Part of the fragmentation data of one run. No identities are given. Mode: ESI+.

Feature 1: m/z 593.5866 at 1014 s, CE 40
57.0706;631 / 59.0612;424 / 69.9130;294 / 71.0863;353 / 85.1017;262 / 88.1124;574 /
102.1284;363 / 110.9753;273 / 309.3239;497 / 310.3098;999 / 327.3382;293 / 418.2684;290 /
424.7932;297 / 440.2250;291 / 491.8374;301 / 513.1645;327

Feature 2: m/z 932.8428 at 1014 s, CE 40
67.0534;199 / 67.0575;97 / 69.0690;139 / 69.0732;59 / 71.0846;75 / 79.0530;81 /
81.0687;264 / 83.0842;112 / 85.0998;47 / 93.0683;95 / 95.0839;269 / 97.0995;82 /
109.0992;115 / 121.0990;73 / 135.1143;57 / 575.5015;112 / 603.5333;514 / 605.5492;344 /
631.5647;450 / 633.5804;999 / 635.5954;169 / 659.5956;126

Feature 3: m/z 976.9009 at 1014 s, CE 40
71.0861;24 / 88.1125;999

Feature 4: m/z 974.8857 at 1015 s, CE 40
88.1123;999 / 95.0852;194 / 102.1279;212 / 264.3233;158

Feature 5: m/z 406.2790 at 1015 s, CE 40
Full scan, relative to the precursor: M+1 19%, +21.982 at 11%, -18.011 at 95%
60.0816;206 / 88.1125;999 / 95.0862;63 / 102.1280;218

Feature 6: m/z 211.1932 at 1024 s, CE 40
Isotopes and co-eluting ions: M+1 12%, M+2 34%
88.1125;999

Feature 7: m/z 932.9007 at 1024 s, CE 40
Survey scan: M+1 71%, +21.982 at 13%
88.1124;503 / 102.1280;999 / 347.9739;317 / 633.5762;377

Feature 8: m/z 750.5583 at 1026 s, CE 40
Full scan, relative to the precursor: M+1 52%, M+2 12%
88.1126;999

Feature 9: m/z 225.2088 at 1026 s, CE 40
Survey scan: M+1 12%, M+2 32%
60.0815;54 / 88.1125;198 / 102.1280;999

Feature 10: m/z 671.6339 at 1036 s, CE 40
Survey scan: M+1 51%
55.0551;658 / 57.0036;347 / 57.0707;783 / 59.0612;584 / 69.0706;999 / 71.0862;438 /
81.0704;564 / 83.0861;843 / 85.1013;442 / 88.1123;652 / 95.0859;546 / 97.1015;591 /
102.1282;599 / 111.1166;378 / 152.9384;353 / 263.1936;385 / 348.3278;374 / 451.9470;405 /
547.5780;422

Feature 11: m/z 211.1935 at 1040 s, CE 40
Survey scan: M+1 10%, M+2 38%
88.1125;999 / 151.1117;22

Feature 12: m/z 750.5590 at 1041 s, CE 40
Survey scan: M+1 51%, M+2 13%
88.1125;999

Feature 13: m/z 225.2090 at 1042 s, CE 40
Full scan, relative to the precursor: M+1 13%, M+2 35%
60.0816;73 / 88.1125;194 / 102.1280;999

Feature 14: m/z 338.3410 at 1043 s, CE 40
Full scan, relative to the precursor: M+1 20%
55.0550;482 / 57.0706;396 / 60.0817;137 / 67.0551;163 / 69.0705;495 / 71.0861;267 /
81.0705;227 / 83.0861;269 / 86.8955;153 / 88.1127;229 / 93.0706;168 / 95.0858;157 /
97.0649;146 / 121.1011;214 / 135.1167;199 / 149.1310;146 / 171.1372;207 / 301.2880;157 /
303.3036;220 / 321.3137;253 / 324.2379;169 / 338.3402;999

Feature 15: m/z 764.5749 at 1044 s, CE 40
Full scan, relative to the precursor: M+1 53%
60.0816;90 / 102.1280;999

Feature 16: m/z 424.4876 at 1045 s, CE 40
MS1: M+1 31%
57.0708;57 / 60.0815;21 / 71.0861;18 / 85.1018;12 / 88.1123;43 / 89.0599;29 /
102.1279;24 / 183.0910;10 / 228.2684;52 / 235.8053;10 / 239.1490;18 / 424.4859;999

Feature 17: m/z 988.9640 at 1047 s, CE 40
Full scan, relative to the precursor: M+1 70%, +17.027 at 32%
88.1124;999 / 102.1279;628 / 235.8750;387 / 478.4499;435 / 579.5462;469 / 579.6404;381 /
689.6537;440 / 746.9499;420

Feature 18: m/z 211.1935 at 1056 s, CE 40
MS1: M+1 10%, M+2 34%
88.1126;999

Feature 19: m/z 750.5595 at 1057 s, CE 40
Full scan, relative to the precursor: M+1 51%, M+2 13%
88.1126;999

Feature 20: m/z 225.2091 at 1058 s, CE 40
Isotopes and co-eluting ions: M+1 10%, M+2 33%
60.0816;65 / 88.1125;237 / 102.1280;999

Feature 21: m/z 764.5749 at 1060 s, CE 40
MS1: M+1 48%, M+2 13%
60.0816;94 / 102.1281;999

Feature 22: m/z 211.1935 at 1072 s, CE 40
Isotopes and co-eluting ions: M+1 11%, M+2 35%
88.1125;999

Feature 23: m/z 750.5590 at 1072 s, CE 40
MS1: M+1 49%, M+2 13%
88.1126;999

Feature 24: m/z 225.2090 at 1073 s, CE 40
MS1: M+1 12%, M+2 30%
60.0816;78 / 88.1126;209 / 102.1280;999

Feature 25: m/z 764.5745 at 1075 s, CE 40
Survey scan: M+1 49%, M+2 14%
60.0816;79 / 102.1281;999

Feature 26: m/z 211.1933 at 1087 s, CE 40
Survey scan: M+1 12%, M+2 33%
88.1125;999

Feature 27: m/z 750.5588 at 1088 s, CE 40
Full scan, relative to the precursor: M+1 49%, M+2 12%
88.1125;999

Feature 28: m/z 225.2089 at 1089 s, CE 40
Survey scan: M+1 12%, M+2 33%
60.0816;69 / 88.1125;230 / 102.1280;999

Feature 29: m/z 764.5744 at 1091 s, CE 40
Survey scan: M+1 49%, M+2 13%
60.0816;82 / 102.1280;999

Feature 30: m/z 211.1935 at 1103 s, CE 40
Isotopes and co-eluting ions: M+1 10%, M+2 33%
88.1126;999

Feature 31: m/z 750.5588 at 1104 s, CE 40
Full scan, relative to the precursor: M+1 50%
88.1126;999

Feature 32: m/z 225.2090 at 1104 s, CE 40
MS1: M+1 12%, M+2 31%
60.0816;77 / 88.1126;236 / 102.1280;999

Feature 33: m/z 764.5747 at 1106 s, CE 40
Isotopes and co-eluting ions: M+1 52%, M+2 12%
60.0816;80 / 102.1281;999

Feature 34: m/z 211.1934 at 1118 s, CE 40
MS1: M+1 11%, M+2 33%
88.1125;999

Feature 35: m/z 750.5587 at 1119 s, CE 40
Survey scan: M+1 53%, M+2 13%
88.1125;999

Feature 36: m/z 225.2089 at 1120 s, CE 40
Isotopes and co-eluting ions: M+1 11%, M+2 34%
60.0815;71 / 88.1125;220 / 102.1280;999

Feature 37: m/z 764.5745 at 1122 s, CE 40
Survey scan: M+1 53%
60.0816;86 / 88.1124;21 / 102.1280;999

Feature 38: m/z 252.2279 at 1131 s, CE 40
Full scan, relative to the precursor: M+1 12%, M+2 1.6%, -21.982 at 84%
60.0815;100 / 88.1123;186 / 102.1281;999 / 210.1127;47

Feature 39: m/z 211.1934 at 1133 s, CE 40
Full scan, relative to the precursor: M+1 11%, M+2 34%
88.1125;999

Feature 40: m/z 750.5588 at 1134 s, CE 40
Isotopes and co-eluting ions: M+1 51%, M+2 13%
88.1126;999

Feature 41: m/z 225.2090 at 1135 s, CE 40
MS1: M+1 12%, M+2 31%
60.0816;78 / 88.1126;227 / 102.1280;999

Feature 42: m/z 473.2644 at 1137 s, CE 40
59.0612;999 / 74.0971;33 / 88.1125;448 / 102.1281;92

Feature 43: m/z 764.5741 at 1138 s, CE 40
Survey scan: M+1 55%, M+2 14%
60.0816;79 / 102.1280;999

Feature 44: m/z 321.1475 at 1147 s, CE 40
57.0707;391 / 88.1124;999 / 98.0950;340 / 128.9173;385 / 212.0106;369 / 303.1413;506

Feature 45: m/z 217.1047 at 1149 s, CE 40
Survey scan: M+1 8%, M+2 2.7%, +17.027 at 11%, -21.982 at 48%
74.9727;36 / 80.9484;667 / 90.9771;172 / 112.1128;39 / 217.1042;999

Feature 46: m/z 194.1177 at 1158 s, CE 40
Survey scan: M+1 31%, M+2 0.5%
58.0659;192 / 68.9985;19 / 96.0851;19 / 107.0493;165 / 123.8589;18 / 124.0753;23 /
133.0643;26 / 135.0438;792 / 148.1119;27 / 176.1067;47 / 194.1171;999

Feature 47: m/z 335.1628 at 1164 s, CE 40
68.9548;999 / 68.9583;738 / 133.0450;462 / 227.7910;488

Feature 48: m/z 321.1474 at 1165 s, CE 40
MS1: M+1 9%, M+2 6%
82.1025;256 / 88.1125;999 / 90.8604;276 / 171.1374;561 / 184.8890;535 / 303.1404;447 /
321.1505;514

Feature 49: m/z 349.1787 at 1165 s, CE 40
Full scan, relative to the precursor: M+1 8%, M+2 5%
64.0818;828 / 169.0067;999 / 289.0491;851 / 336.7575;996

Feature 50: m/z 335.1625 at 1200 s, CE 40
68.9574;999 / 89.0599;879 / 168.0398;635 / 195.7833;622 / 245.0318;672

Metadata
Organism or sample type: Mus musculus
MS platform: Thermo Q Exactive Plus Orbitrap
Treatment: sham surgery (control)
Method: positive ion mode, reversed phase C18
Time: 3 days post-surgery
Material: heart
Genotype: Fgf21 floxed control (wild type)
Run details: surgery: Sham
Project: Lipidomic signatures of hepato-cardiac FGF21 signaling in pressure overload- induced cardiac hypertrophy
